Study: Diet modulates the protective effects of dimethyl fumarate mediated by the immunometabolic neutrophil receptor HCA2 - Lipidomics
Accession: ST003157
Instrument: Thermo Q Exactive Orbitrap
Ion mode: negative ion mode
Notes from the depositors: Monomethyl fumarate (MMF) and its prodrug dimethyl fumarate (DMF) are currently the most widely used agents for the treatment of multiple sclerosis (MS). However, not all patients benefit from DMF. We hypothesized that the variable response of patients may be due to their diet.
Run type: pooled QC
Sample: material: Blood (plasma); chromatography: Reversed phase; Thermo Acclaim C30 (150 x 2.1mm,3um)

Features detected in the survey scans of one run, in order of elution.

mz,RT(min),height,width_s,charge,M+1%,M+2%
2541.626,8.45,7.7e4,10,-,-,-
1136.528,8.45,7.5e4,20,-,-,-
760.557,8.47,3.8e5,10,-,-,-
1019.515,8.47,3.1e5,21,-,-,-
688.493,8.47,2.6e5,13,-,-,-
737.536,8.47,2.4e5,13,-,-,-
1000.550,8.47,1.9e5,18,1,66,-
1654.095,8.47,1.8e5,13,1,99,-
745.504,8.47,1.8e5,7,-,-,-
1611.086,8.47,1.5e5,10,-,-,-
791.483,8.47,1.3e5,13,-,-,-
557.457,8.47,1.3e5,18,-,-,-
1700.107,8.47,9.7e4,20,1,134,-
1218.544,8.47,9.5e4,13,-,-,-
2546.639,8.47,9.1e4,10,-,-,-
810.567,8.47,8.3e4,21,-,-,-
1786.069,8.47,6.6e4,18,-,-,-
1750.115,8.53,3.3e5,10,1,104,49
1818.103,8.53,2.4e5,15,-,-,-
820.571,8.53,2.3e5,15,-,-,-
1648.130,8.53,2.2e5,10,-,-,-
1579.142,8.53,2.2e5,10,-,-,-
890.592,8.53,1.6e5,14,-,-,-
1068.539,8.53,1.5e5,16,-,-,-
746.500,8.53,1.5e5,13,-,-,-
1783.079,8.53,1.1e5,13,-,-,-
806.531,8.53,1.1e5,10,-,-,-
805.524,8.53,1.1e5,21,-,-,-
1080.540,8.57,2.7e5,17,1,79,-
1025.254,8.57,1.6e5,8,-,-,-
886.506,8.57,1.2e5,14,-,-,-
1886.083,8.57,1.2e5,10,1,129,-
954.493,8.57,7.8e4,14,-,-,-
1216.513,8.57,6.1e4,11,-,-,-
1614.213,8.62,3.5e5,8,-,-,-
885.548,8.62,3.4e5,23,1,71,-
1148.527,8.62,1.9e5,11,-,-,-
818.518,8.62,1.7e5,17,1,55,-
932.489,8.62,1.7e5,14,1,42,-
782.699,8.62,1.3e5,11,-,-,-
